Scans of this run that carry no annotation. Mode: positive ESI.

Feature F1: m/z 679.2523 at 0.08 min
mz = 337.1056 338.1072 339.1108 365.1362 366.1403 367.1374 391.0869
Abund = 55 10 2 100 22 3 3

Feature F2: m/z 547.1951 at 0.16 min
mz = 233.0784 337.1056 338.1092 339.1080
Abund = 13 100 18 2

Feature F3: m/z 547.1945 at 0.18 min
mz = 233.0783 234.0810 337.1053 338.1092 339.1108
Abund = 14 2 100 21 2

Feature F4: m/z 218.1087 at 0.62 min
mz = 95.0492 105.0334 149.0113 151.0289 160.9918 179.0022 197.0111 215.0228 216.0258 218.1094
Abund = 18 61 13 11 18 48 71 100 14 48

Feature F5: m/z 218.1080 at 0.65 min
mz = 77.0387 95.0476 105.0338 154.9419 160.9902 178.9992 197.0126 215.0222 218.1084
Abund = 10 18 60 12 16 15 48 100 31

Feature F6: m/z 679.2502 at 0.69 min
mz = 337.1043 338.1083 365.1359 366.1382 367.1420
Abund = 54 10 100 25 3

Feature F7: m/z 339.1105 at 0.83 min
mz = 105.0336 163.0757 181.0431 215.0238 221.0341 233.0746 285.0699 337.1057
Abund = 40 23 4 5 4 6 5 100

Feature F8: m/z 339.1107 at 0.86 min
mz = 105.0321 149.0547 157.0847 163.0752 189.0437 215.0236 245.0341 257.0368 337.1059
Abund = 30 4 9 25 4 4 4 4 100

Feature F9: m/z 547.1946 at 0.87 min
mz = 149.0606 233.0792 337.1048 338.1087 339.1128 365.1369
Abund = 2 13 100 21 4 2

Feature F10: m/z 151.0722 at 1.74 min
mz = 77.0380 78.0426 91.0538 95.0478 96.0536 105.0345 106.0367 109.0506 122.0182 149.0583
Abund = 27 4 21 26 4 100 8 3 4 8

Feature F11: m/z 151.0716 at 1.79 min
mz = 77.0376 91.0549 95.0484 105.0342 106.0376 109.0539 149.0590
Abund = 19 13 32 100 16 4 15

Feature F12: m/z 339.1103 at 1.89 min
mz = 105.0337 149.0609 163.0752 215.0243 217.0351 235.0493 337.1034 339.1112
Abund = 28 3 21 3 3 3 100 5

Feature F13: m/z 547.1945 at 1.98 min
mz = 233.0783 337.1041 338.1073 339.1114
Abund = 15 100 18 3

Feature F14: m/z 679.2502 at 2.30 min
mz = 337.1038 338.1079 365.1352 366.1372
Abund = 55 9 100 21

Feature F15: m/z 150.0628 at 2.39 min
mz = 77.0387 78.0425 95.0489 96.0521 105.0351 106.0378
Abund = 18 2 34 3 100 9

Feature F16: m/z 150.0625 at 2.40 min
mz = 77.0388 95.0487 96.0561 105.0345 106.0435 123.0799
Abund = 25 27 2 100 6 2

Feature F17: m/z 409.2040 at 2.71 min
mz = 105.0336 149.0572 245.0681 347.1646 368.2253 391.1930 392.1931 393.2042 407.1883 409.2032
Abund = 3 2 4 3 6 86 19 3 22 100

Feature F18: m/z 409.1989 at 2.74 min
mz = 105.0335 124.0389 149.0577 203.0497 215.0264 233.0777 268.0812 347.1610 368.2284 391.1931 392.1979 393.2044 407.1193 407.1898 409.1982
Abund = 3 7 4 2 3 2 4 2 7 89 15 3 2 40 100

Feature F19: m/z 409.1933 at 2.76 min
mz = 109.0278 124.0391 125.0419 215.0241 233.0763 268.0823 269.0820 391.1425 391.1929 392.1959 393.1975 407.1916
Abund = 14 27 8 11 11 29 8 7 100 22 9 31

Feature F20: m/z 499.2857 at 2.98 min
mz = 137.0597 181.0495 195.1009 249.0662 251.0808 271.0965 277.0982 281.1374 283.1517 323.1466 325.1577 453.2014 454.2010 456.2814 457.2823 479.2467 480.2550 497.2558
Abund = 27 10 7 5 5 17 8 6 6 8 6 27 7 46 10 47 10 100

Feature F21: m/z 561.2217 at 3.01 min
mz = 213.0436 231.0544 232.0577 249.0648 250.0684 337.1063 387.1327 388.1363 389.1367 405.1436
Abund = 9 37 4 68 6 2 100 16 3 5

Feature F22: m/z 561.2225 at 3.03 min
mz = 167.0714 213.0430 231.0544 232.0571 249.0654 250.0685 267.0750 337.1063 387.1334 388.1359 389.1397 405.1434
Abund = 2 12 45 3 75 7 2 14 100 17 4 5

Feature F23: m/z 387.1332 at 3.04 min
mz = 105.0319 107.0839 133.0983 149.0598 149.0959 175.0276 191.1430 195.0332 209.1557 213.0443 214.0483 231.0546 232.0574 247.0208 249.0651 250.0696 251.0673 385.2176
Abund = 4 2 4 3 3 4 4 6 3 37 3 100 6 4 83 5 3 7

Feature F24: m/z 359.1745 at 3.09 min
mz = 105.0333 106.0370 137.0602 161.0582 163.0518 163.0757 164.0815 181.0530 189.0933 199.0645 215.0589 217.0747 218.0797 233.0676 235.0850 236.0894 253.0954 359.1754
Abund = 43 3 3 5 3 68 4 8 3 27 11 67 11 13 100 9 5 3

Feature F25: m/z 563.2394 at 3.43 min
mz = 227.0591 245.0710 247.0953 263.0811 267.1588 281.0921 301.0970 302.0993 319.1080 320.1116 321.1137 337.1097 563.2401
Abund = 3 13 4 19 3 2 34 5 100 13 2 2 7

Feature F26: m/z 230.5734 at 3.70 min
mz = 77.0387 95.0496 105.0344 106.0378 117.0014 119.0016 145.0179 149.0607 150.0639 160.9924 163.0294 179.0029 180.0071 181.0401 197.0137 198.0179 215.0245 216.0284
Abund = 8 11 100 9 2 2 4 52 8 12 7 32 3 3 57 5 87 7

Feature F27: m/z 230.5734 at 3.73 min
mz = 77.0391 95.0496 105.0345 106.0381 117.0017 119.0022 145.0179 149.0606 150.0642 160.9924 163.0292 179.0028 180.0060 181.0404 197.0140 198.0173 215.0244 216.0278
Abund = 8 12 100 11 2 2 3 49 8 13 7 33 3 4 56 5 79 7

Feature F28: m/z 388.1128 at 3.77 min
mz = 105.0344 149.0609 153.0554 160.9931 163.0289 171.0655 179.0026 181.0502 182.0563 197.0131 215.0239 230.0729 249.0481 267.0564 282.0845 285.0673 286.0678 371.0790
Abund = 100 60 7 8 12 7 26 61 8 49 90 13 8 45 67 84 11 19

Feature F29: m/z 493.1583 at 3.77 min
mz = 151.0401 153.0564 169.0509 179.0029 181.0507 185.0820 197.0137 215.0243 233.0810 249.0441 267.0552 281.1393 283.1566 285.0660 295.0830 301.0960 303.0338 388.1153
Abund = 100 10 12 6 42 35 11 17 8 6 26 9 6 46 7 9 16 6

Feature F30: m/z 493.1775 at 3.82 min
mz = 151.0403 185.0824 197.0147 215.0259 233.0793 263.0837 267.0537 267.1241 273.1021 281.1741 283.0887 283.1541 285.0663 301.0984 302.1032 303.0324 319.1094 493.1748
Abund = 29 6 4 5 4 7 9 4 5 4 18 8 9 100 14 6 27 5

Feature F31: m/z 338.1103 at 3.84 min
mz = 99.0446 105.0341 121.0648 149.0614 149.0988 151.0786 163.1118 165.0885 179.0031 197.0141 215.0247 221.0803 263.0932 267.0570 285.0683 335.1856 336.1897 338.1095
Abund = 20 31 17 31 18 20 24 18 54 40 100 36 19 18 50 24 41 53

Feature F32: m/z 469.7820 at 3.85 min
mz = 80.0552 89.0597 102.0681 105.0332 131.0842 133.0866 144.0793 149.0607 177.1146 233.0818 261.1099 262.1143 263.1311 275.0862 287.0639 467.2654 468.2279 468.2679
Abund = 16 63 23 21 22 73 39 20 53 54 95 17 20 17 17 100 17 44

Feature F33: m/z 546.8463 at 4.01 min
mz = 89.0603 133.0866 177.1141 233.0809 337.1082 338.1099 339.1134
Abund = 7 7 2 14 100 20 2

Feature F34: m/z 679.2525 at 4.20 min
mz = 89.0604 124.0803 133.0870 177.1105 181.0517 337.1067 338.1103 351.2171 363.1810 365.1383 365.1956 366.1407 367.1472 367.2125 679.2438
Abund = 3 2 7 3 4 56 11 3 3 100 8 23 2 4 25

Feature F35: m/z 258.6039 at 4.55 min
mz = 77.0389 95.0487 105.0337 106.0372 133.0172 151.0287 160.9916 163.0758 164.0792 179.0023 193.0172 197.0130 198.0164 211.0284 215.0236 216.0269 229.0383 233.0340
Abund = 4 5 100 11 3 2 10 36 5 23 3 40 4 5 59 5 3 4

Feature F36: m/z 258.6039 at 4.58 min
mz = 77.0387 95.0497 105.0336 106.0366 151.0293 160.9924 163.0758 164.0805 179.0020 197.0130 198.0148 211.0292 215.0229 216.0264 229.0418 233.0342
Abund = 5 6 100 10 2 8 38 6 21 36 3 3 55 4 3 4

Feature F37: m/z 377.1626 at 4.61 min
mz = 105.0333 145.0698 160.9908 179.0021 191.0598 197.0129 197.0834 206.0893 209.0691 215.0233 216.0281 255.0549 258.1020 259.1057 277.0752 295.0857 296.0885 313.0960
Abund = 22 8 8 20 11 38 22 11 11 60 5 5 100 6 8 40 6 24

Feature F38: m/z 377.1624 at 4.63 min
mz = 105.0331 145.0700 160.9912 179.0021 191.0591 197.0123 197.0834 206.0881 209.0680 215.0229 216.0271 255.0549 258.1022 259.1039 277.0754 295.0858 296.0885 313.0959
Abund = 22 9 11 23 11 43 24 13 12 70 5 5 100 5 10 53 6 28

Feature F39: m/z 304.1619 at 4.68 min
mz = 105.0331 160.9935 179.0012 191.0587 197.0132 207.0550 209.0690 215.0223 216.0269 231.0905 243.0886 247.0853 251.0945 253.1114 269.1047 287.1176 288.1212 295.0858
Abund = 37 12 32 18 73 11 12 100 12 23 11 18 20 13 48 69 12 13

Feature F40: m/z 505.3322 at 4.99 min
mz = 105.0331 125.0943 135.0821 149.0574 163.1141 181.1221 189.1132 227.1288 228.1320 233.0757 245.1379 261.1055 267.1540 283.1546 285.0979 301.1624 503.3005 505.3319
Abund = 3 3 3 3 3 4 3 12 3 5 4 5 5 3 5 4 9 100

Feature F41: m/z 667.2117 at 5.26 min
mz = 169.1003 227.1426 287.1636 335.1824 335.2183 337.1022 338.1056 339.1151 353.0986 353.1939 353.2235 354.1017 369.1884 429.1884 489.2091 549.2258 609.2470 610.2558
Abund = 7 17 7 10 12 100 19 5 90 5 6 17 6 5 9 18 36 10

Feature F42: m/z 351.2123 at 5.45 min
mz = 93.0698 95.0841 99.0791 107.0854 119.0847 121.0998 123.1154 133.1001 135.1157 147.1180 149.0594 151.1104 165.0909 191.1425 215.0204 349.1622 349.1963 351.2110
Abund = 9 7 9 9 9 7 6 8 7 6 8 8 11 7 9 7 23 100

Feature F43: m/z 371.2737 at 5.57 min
mz = 81.0686 93.0672 95.0857 105.0687 109.0992 121.0977 125.0954 133.0997 135.1158 149.0596 151.1106 215.0226 229.1412 263.0785 353.2003 369.1972 369.2572 371.2736
Abund = 5 5 5 6 8 5 6 5 6 15 6 5 8 6 6 5 8 100

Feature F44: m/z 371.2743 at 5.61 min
mz = 83.0850 95.0845 105.0356 105.0691 107.0850 109.0989 123.0743 133.0994 147.0424 147.1138 149.0584 163.1127 229.1428 251.0773 277.2197 353.1950 369.2568 371.2735
Abund = 5 7 10 5 11 11 4 11 37 5 24 5 11 4 5 5 16 100

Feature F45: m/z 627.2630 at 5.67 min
mz = 133.0846 149.0585 177.1085 213.1101 227.1252 263.0779 279.2318 439.1594 453.1781 457.1693 542.0107 623.0231 624.0264 624.3025 625.0287 625.3052 625.3461 627.2620
Abund = 15 7 8 14 19 10 11 24 16 23 7 7 100 9 16 11 9 57

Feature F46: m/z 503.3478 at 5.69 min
mz = 123.1136 125.0942 149.0594 153.0894 233.0761 249.0618 261.1097 263.0775 277.0031 285.0586 399.1440 400.1533 417.1606 435.1643 501.2441 501.2787 501.3322 503.3509
Abund = 2 3 3 2 2 2 4 2 3 2 6 2 7 3 4 6 18 100

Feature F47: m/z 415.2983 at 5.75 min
mz = 83.0816 95.0839 97.0264 105.0330 107.0820 109.0994 121.1000 125.0964 131.0852 135.0801 149.0572 173.1128 201.1439 247.0919 263.0811 405.2476 413.2829 415.2993
Abund = 3 5 3 5 3 2 4 3 2 3 6 3 3 3 5 4 25 100

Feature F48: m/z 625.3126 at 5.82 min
mz = 393.9664 437.2101 455.9828 475.9880 477.9840 539.9999 541.0034 558.0098 622.0213 623.0248 625.3123
Abund = 2 4 2 2 4 11 2 4 100 26 15

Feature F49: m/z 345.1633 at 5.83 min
mz = 93.0689 95.0489 95.0840 97.1022 105.0319 106.0359 109.0998 121.0991 125.0964 133.0987 137.0944 145.1001 149.0946 153.1277 155.1053 163.0734 164.0767 345.1586
Abund = 3 3 8 3 100 7 8 5 7 4 4 5 4 3 9 89 12 6

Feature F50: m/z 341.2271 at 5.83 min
mz = 83.0835 91.0525 93.0683 95.0516 95.0839 105.0321 107.0826 109.0635 109.0994 125.0946 135.1155 137.0960 149.0590 153.0877 155.1047 163.0736 164.0758 189.1074
Abund = 5 5 7 5 11 98 5 5 14 7 7 11 5 7 5 100 6 6

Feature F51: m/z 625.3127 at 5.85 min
mz = 393.9658 437.2096 455.9820 475.9880 477.9836 539.9997 541.0022 558.0097 622.0216 623.0244 625.3122
Abund = 2 4 2 3 4 11 2 4 100 27 15

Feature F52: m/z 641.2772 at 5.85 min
mz = 149.0575 227.1255 245.0667 263.0779 295.2250 301.0962 331.1841 335.2159 337.0992 337.2297 415.1556 440.3241 453.1746 454.1778 471.1843 472.1931 639.3297 641.2772
Abund = 9 59 8 21 19 9 11 35 12 8 11 8 81 18 38 9 10 100

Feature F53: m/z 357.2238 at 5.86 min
mz = 105.0320 107.0824 109.0993 111.0797 121.0264 121.1001 123.0785 125.0950 133.0992 135.1150 154.1211 163.0735 164.0748 172.1310 179.0692 215.0179 247.0835 355.2775
Abund = 66 7 7 4 100 5 5 4 5 6 7 82 4 5 71 8 7 9

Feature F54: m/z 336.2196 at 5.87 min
mz = 93.0689 105.0327 107.0835 121.1014 135.1162 149.0579 150.0627 151.1088 195.0959 197.0098 215.0191 217.0696 231.0902 247.0843 257.1021 259.0849 294.2436 336.2224
Abund = 29 76 31 27 25 60 33 30 35 41 63 27 25 66 24 27 52 100

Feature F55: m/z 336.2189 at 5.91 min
mz = 89.0204 95.0853 105.0316 119.0831 121.1016 149.0577 150.0609 151.0657 161.0947 195.0972 197.0111 215.0191 229.0729 247.0747 285.0587 294.2382 296.2568 336.2198
Abund = 21 21 100 29 22 59 25 20 24 21 34 56 22 23 29 47 25 74

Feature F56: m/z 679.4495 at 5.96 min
mz = 211.0891 333.1973 335.2169 336.2198 337.1019 337.2305 338.1064 363.1161 365.1320 365.1880 365.2260 366.1355 367.1419 367.2050 368.2068 677.3200 677.4371 679.4522
Abund = 2 5 14 3 35 3 8 4 72 5 6 16 3 41 8 2 8 100

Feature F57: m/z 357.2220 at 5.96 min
mz = 83.0822 95.0470 105.0317 105.0697 107.0841 119.0830 121.0259 122.0278 127.1084 133.0644 139.1070 145.0985 149.0571 163.0737 164.0772 179.0694 235.0920 355.2751
Abund = 6 8 97 6 12 6 86 5 6 8 7 8 14 100 13 55 7 16

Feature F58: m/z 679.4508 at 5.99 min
mz = 149.0564 335.2157 337.1010 338.1037 339.1068 363.1155 363.2119 365.1322 365.1904 365.2252 366.1347 366.2299 367.1420 367.2047 368.2101 677.4356 679.4524
Abund = 3 3 60 13 2 3 3 100 8 12 23 2 3 20 3 7 53

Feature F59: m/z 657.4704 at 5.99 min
mz = 125.0942 133.0845 149.0580 189.1100 227.1238 334.0934 337.0999 338.1046 339.1071 340.1095 341.1109 341.1925 397.2169 415.2267 469.0433 469.2399 619.2181 620.2187
Abund = 3 3 14 7 16 11 50 100 91 54 7 3 6 5 7 8 11 3

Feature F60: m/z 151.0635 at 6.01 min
mz = 77.0378 78.0413 95.0479 96.0514 105.0336 106.0368 149.0581
Abund = 25 3 31 3 100 15 19

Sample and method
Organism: Homo sapiens
MS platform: maXis
Preparation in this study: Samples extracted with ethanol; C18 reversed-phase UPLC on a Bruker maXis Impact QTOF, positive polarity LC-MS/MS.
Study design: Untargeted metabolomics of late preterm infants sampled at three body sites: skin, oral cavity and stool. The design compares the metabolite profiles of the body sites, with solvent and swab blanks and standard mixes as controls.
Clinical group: healthy late preterm infant
Method: C18 RP-UPLC maXis Impact positive mode
Material: oral cavity swab
Tags: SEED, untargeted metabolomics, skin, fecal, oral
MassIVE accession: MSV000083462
